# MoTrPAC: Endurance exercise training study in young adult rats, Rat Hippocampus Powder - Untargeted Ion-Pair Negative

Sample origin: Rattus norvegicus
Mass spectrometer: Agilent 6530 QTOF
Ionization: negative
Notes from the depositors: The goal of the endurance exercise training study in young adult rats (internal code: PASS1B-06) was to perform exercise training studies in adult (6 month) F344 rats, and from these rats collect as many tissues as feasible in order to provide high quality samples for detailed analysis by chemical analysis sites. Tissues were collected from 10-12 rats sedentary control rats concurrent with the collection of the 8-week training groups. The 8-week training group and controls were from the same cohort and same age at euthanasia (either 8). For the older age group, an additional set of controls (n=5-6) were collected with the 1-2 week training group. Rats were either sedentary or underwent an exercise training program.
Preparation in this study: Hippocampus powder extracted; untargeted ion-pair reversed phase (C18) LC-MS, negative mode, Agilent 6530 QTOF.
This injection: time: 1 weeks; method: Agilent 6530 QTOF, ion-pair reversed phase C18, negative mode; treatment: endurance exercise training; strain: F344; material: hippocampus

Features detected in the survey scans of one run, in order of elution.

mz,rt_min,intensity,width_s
703.004,7.87,1.2e3,14
520.977,7.87,1.1e3,5
951.059,7.88,4.3e3,7
422.954,7.88,4.1e3,9
427.014,7.88,3.7e3,7
691.029,7.88,3.2e3,7
1163.080,7.88,2.9e3,6
503.000,7.88,2.9e3,7
1031.026,7.88,2.6e3,6
405.031,7.88,2.5e3,8
1009.048,7.88,2.4e3,7
685.011,7.88,2.3e3,6
1143.038,7.88,2.1e3,6
789.003,7.88,2.1e3,7
509.015,7.88,1.9e3,7
627.064,7.88,1.9e3,6
606.985,7.88,1.5e3,8
442.985,7.88,1.4e3,8
612.987,7.88,1.3e3,9
700.152,7.88,1.2e3,7
754.024,7.90,4.2e3,6
1185.060,7.90,3.1e3,7
429.989,7.90,2.2e3,7
1100.044,7.90,2.2e3,4
946.004,7.90,2.0e3,5
1094.023,7.90,1.6e3,10
1113.038,7.90,1.5e3,6
690.020,7.90,1.2e3,10
448.997,7.90,1.2e3,5
1116.011,7.90,1.1e3,5
422.956,7.92,4.3e3,8
767.022,7.92,2.5e3,6
423.972,7.92,2.0e3,8
524.981,7.92,1.8e3,8
748.006,7.92,1.4e3,5
1135.024,7.92,1.3e3,10
745.033,7.92,1.2e3,8
1032.033,7.97,2.2e3,5
1010.054,7.97,2.1e3,6
1054.013,7.97,1.8e3,7
1078.022,7.98,3.2e3,4
422.924,7.98,2.1e3,4
1041.031,7.98,2.0e3,6
1063.012,7.98,1.6e3,7
1020.051,7.98,1.2e3,4
59.011,7.98,1.2e3,6
607.028,8.00,4.7e3,6
1049.071,8.00,4.7e3,5
1071.051,8.00,3.1e3,6
61.985,8.00,3.1e3,6
1093.031,8.00,2.0e3,4
1087.020,8.00,1.9e3,7
902.007,8.00,1.6e3,6
992.038,8.00,1.4e3,6
829.995,8.00,1.2e3,6
517.003,8.02,4.6e3,6
622.038,8.02,4.5e3,6
1043.060,8.02,4.5e3,6
532.012,8.02,3.9e3,6
1065.043,8.02,3.7e3,6
446.936,8.02,2.3e3,6
1065.579,8.02,2.2e3,5
917.015,8.02,1.8e3,5
1087.554,8.02,1.7e3,5
921.052,8.02,1.7e3,5
448.000,8.02,1.6e3,5
1092.573,8.02,1.5e3,5
923.997,8.02,1.4e3,5
1058.572,8.02,1.3e3,4
553.992,8.02,1.2e3,9
592.030,8.02,1.2e3,5
1193.028,8.02,1.1e3,4
450.993,8.02,1.1e3,6
910.060,8.03,3.5e3,4
754.009,8.03,3.4e3,6
1092.079,8.03,3.2e3,4
1084.071,8.03,3.0e3,5
466.003,8.03,2.9e3,5
810.984,8.03,2.6e3,5
1095.562,8.03,2.4e3,5
348.063,8.03,2.3e3,5
1076.567,8.03,2.3e3,5
1081.591,8.03,1.8e3,4
1102.565,8.03,1.8e3,4
410.008,8.03,1.8e3,7
895.050,8.03,1.7e3,5
1113.557,8.03,1.2e3,5
1127.040,8.03,1.2e3,7
916.214,8.03,1.1e3,4
384.006,8.05,4.2e3,5
1112.068,8.05,3.9e3,5
1119.046,8.05,2.6e3,6
749.041,8.05,2.1e3,6
899.071,8.05,1.8e3,4
847.977,8.05,1.6e3,5
608.030,8.05,1.5e3,6
918.048,8.07,1.1e3,13
718.066,8.08,1.3e3,7
734.083,8.08,1.1e3,5
348.043,8.10,2.5e3,4
